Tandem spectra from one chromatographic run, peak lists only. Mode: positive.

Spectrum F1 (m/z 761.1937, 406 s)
strong (>30%): 184.0723
medium (5-30%): 759.1487 185.0746 184.9595 124.9993
weak (<5%): 758.5698 758.1497 496.3364 184.8643 86.0972

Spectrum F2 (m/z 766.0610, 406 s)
strong (>30%): 761.5855 184.0727
medium (5-30%): 760.5851 625.5161 185.0759 124.9994
weak (<5%): 580.5348 578.5198 497.3416

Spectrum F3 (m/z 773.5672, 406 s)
strong (>30%): 766.5709 184.0726
medium (5-30%): 765.5982 761.5884 625.5172 185.0759
weak (<5%): 771.1157 762.5953 760.5858 581.5405

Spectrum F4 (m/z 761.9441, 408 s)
strong (>30%): 185.0747 184.0722
medium (5-30%): 759.1490 184.9594 124.9994
weak (<5%): 497.3416 186.0768 184.8630 184.8508 86.0972

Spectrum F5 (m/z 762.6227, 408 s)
strong (>30%): 185.0755 184.0726
medium (5-30%): 760.1486 186.0770
weak (<5%): 124.9992

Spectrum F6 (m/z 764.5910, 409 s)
strong (>30%): 764.5966
medium (5-30%): 579.5328 186.0767 185.0758 184.0726
weak (<5%): 187.0798

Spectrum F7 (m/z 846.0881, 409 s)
strong (>30%): 783.6325 783.5709 184.0721
medium (5-30%): 835.6001 834.5990 724.4965 600.5021
weak (<5%): 784.5833 673.5131 185.0761

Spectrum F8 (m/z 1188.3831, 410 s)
strong (>30%): 857.5839 856.5815 835.6051 834.5997 783.5706 782.5698 760.5831
medium (5-30%): 783.6301 761.5912 184.0721

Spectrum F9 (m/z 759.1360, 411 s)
strong (>30%): 710.5891 184.0722
medium (5-30%): 728.6028 548.5388 530.5271 264.2674 185.0752
weak (<5%): 566.5541 282.2773 124.9990

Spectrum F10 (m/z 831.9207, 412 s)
strong (>30%): 811.5995 810.5966 184.0718
medium (5-30%): 812.6021 773.5061 649.5144
weak (<5%): 627.5308 524.3681 185.0739 124.9981

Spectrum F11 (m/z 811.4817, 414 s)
strong (>30%): 184.0720
medium (5-30%): 809.0044 185.0743 184.9589 124.9992
weak (<5%): 525.3727 524.3688 184.8626 184.8499 86.0970

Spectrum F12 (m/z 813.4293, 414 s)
strong (>30%): 185.0755 184.0726
medium (5-30%): 811.6008 186.0769
weak (<5%): 810.9988 124.9988

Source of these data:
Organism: Mus musculus
Sample: time: 10 months; treatment: maternal Western diet plus BPA; material: plasma
Study: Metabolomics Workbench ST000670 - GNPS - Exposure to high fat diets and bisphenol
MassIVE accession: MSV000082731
